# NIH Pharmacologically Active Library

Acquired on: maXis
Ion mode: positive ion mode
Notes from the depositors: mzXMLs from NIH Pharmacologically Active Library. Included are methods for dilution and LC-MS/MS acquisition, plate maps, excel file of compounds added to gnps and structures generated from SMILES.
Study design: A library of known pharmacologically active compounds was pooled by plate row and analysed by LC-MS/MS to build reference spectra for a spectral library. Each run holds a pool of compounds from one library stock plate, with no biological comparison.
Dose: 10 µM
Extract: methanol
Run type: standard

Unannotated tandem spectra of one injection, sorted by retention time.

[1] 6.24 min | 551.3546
strong (>30%): 497.817 551.348
medium (5-30%): 115.965 134.073 143.064 175.013 183.955 210.915 215.142 261.153 265.014 278.173 287.148 288.018 297.917 350.993 370.810 519.828

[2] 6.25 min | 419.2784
strong (>30%): 419.275
medium (5-30%): 104.055 140.984 156.945 195.985 197.104 199.107 231.147 259.179 272.121 292.126 307.153 321.150 341.224 347.303 350.861 383.320 391.149

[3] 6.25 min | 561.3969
strong (>30%): 561.396
medium (5-30%): 149.029 173.070 220.940 242.838 258.830 281.172 309.165 335.225 342.324 425.187 432.168 446.342 466.010 502.317 516.141
weak (<5%): 427.505 462.335

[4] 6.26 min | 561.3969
strong (>30%): 561.397
medium (5-30%): 121.086 169.017 182.028 216.098 256.899 270.833 283.234 293.137 337.243 378.774 385.310 393.216 400.116 403.299 419.710 480.785 521.154

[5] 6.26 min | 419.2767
strong (>30%): 419.274
medium (5-30%): 122.972 142.073 147.115 149.007 153.999 174.090 202.104 206.156 226.145 231.157 241.079 248.883 251.180 256.150 273.864 293.142 345.173

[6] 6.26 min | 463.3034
strong (>30%): 463.300
medium (5-30%): 105.068 154.939 156.838 174.900 197.963 215.084 226.996 266.981 304.810 323.111 326.288 327.119 338.165 383.145 385.286 419.189 461.257

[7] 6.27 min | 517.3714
strong (>30%): 517.371
medium (5-30%): 60.048 146.026 209.888 212.105 233.078 274.220 278.199 316.211 333.366 341.239 360.897 363.185 372.157 409.300 435.422 515.382 515.621

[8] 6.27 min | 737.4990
strong (>30%): 206.943 253.891 271.144 319.227 330.903 367.865 535.758 680.137 737.503
medium (5-30%): 226.945 332.102 371.159 418.879 468.285 481.190 510.172 532.736 735.622

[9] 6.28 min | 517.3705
strong (>30%): 517.374
medium (5-30%): 93.067 95.052 139.135 158.968 202.104 207.195 331.859 349.184 351.104 363.173 367.109 371.151 393.167 407.117 426.120 446.809 514.424

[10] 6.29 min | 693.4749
strong (>30%): 693.474
medium (5-30%): 97.915 158.968 183.068 247.121 301.144 309.267 366.785 374.171 384.861 385.236 405.228 409.977 415.310 430.890 465.185 483.905 546.369

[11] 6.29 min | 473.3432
strong (>30%): 473.340
medium (5-30%): 105.142 109.101 127.118 132.960 190.931 224.967 253.124 261.025 267.915 273.081 299.203 334.180 349.234 370.783 371.274 402.264 468.414

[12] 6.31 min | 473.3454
strong (>30%): 473.345
medium (5-30%): 119.980 202.101 214.081 220.940 231.967 241.101 249.744 261.124 271.147 281.125 305.162 307.069 349.167 351.227 372.164 406.808 471.378

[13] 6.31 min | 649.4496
strong (>30%): 649.450
medium (5-30%): 133.981 291.174 316.902 319.230 336.911 338.143 338.209 364.141 368.816 423.023 488.478 529.278 549.075 551.344 555.197 568.847 645.486

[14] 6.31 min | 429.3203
strong (>30%): 429.316
medium (5-30%): 71.953 119.084 132.076 197.023 201.152 202.110 225.078 229.039 258.984 266.325 282.194 301.894 312.305 324.335 337.243 369.000 427.439

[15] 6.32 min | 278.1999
strong (>30%): 111.067 149.024 153.040 174.902
medium (5-30%): 120.052 121.042 121.062 136.109 144.082 148.924 154.128 172.115 177.152 179.969 214.020 219.921 236.047 243.136

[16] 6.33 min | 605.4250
strong (>30%): 605.422
medium (5-30%): 137.132 193.040 216.130 226.900 234.073 234.908 280.118 293.110 298.804 331.229 344.881 395.214 522.750 532.901 551.765 558.405 562.136

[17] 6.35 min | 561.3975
strong (>30%): 561.394
medium (5-30%): 81.997 149.070 172.970 220.935 242.131 252.124 273.259 318.178 347.154 351.887 366.107 392.264 413.309 424.347 555.751 559.341 559.784

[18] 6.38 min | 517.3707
strong (>30%): 517.371
medium (5-30%): 134.997 164.081 193.137 196.167 200.089 209.937 291.008 318.807 330.682 342.229 345.225 409.445 423.175 452.748 490.011 491.293 511.841

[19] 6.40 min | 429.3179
strong (>30%): 214.162 429.315
medium (5-30%): 129.069 139.892 163.027 167.005 175.142 182.097 187.830 205.933 210.121 217.053 226.122 246.733 331.189 362.066 372.172 385.239

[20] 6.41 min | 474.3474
strong (>30%): 175.144 315.154 334.176 368.904 460.390 474.350
medium (5-30%): 125.129 154.007 155.058 173.080 218.963 260.980 270.135 302.078 393.676 459.788 468.423 472.321

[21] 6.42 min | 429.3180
strong (>30%): 429.316
medium (5-30%): 51.927 125.131 135.121 181.135 204.069 214.157 258.046 260.906 279.243 284.693 304.306 311.293 341.228 372.172 376.458 407.294 408.399

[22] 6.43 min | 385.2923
strong (>30%): 385.293
medium (5-30%): 57.954 124.083 147.069 171.083 226.169 237.885 251.862 252.105 265.118 269.067 278.874 282.033 309.189 324.178 333.998 342.225 360.776

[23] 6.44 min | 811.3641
strong (>30%): 811.364
medium (5-30%): 143.073 311.160 320.679 340.831 395.887 411.865 474.833 498.733 510.235 611.422 641.674 653.338 653.577 659.063 725.337 756.021 789.313

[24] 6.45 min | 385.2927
strong (>30%): 309.203 385.289
medium (5-30%): 201.163 205.168 212.842 222.149 231.098 233.054 234.176 254.068 272.946 285.184 293.144 310.188 311.767 313.257 318.917 365.875

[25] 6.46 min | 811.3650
strong (>30%): 811.371
medium (5-30%): 128.870 143.066 161.010 174.879 197.974 242.928 250.184 353.195 371.178 390.874 462.361 473.165 510.190 523.273 525.238 528.069 638.799

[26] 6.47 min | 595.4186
strong (>30%): 309.201
medium (5-30%): 65.918 172.989 195.111 223.147 250.861 300.112 306.295 308.189 310.199 312.251 328.225 387.187 402.300 405.925 503.321 592.344 593.364

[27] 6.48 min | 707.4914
strong (>30%): 707.489
medium (5-30%): 704.503
weak (<5%): 135.077 282.873 291.286 295.938 303.158 309.200 321.228 331.170 353.322 369.018 477.204 534.676 561.871 579.338 662.905 701.305

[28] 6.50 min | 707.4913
strong (>30%): 707.492
medium (5-30%): 330.834 468.759
weak (<5%): 240.903 255.062 318.786 350.876 360.202 373.209 410.013 431.283 465.687 579.324 606.529 618.459 627.431 654.091 672.921

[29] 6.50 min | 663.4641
strong (>30%): 663.461
medium (5-30%): 245.303 334.762 495.253
weak (<5%): 116.073 136.081 174.040 250.146 285.890 327.090 341.195 347.136 352.115 367.750 439.178 548.222 560.278 627.426

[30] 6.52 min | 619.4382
strong (>30%): 619.436
medium (5-30%): 133.089 135.010 303.851 306.170 306.780 330.248 354.123 370.025 437.232 457.844 461.962 550.190 565.259 594.109
weak (<5%): 214.815 532.419 574.381
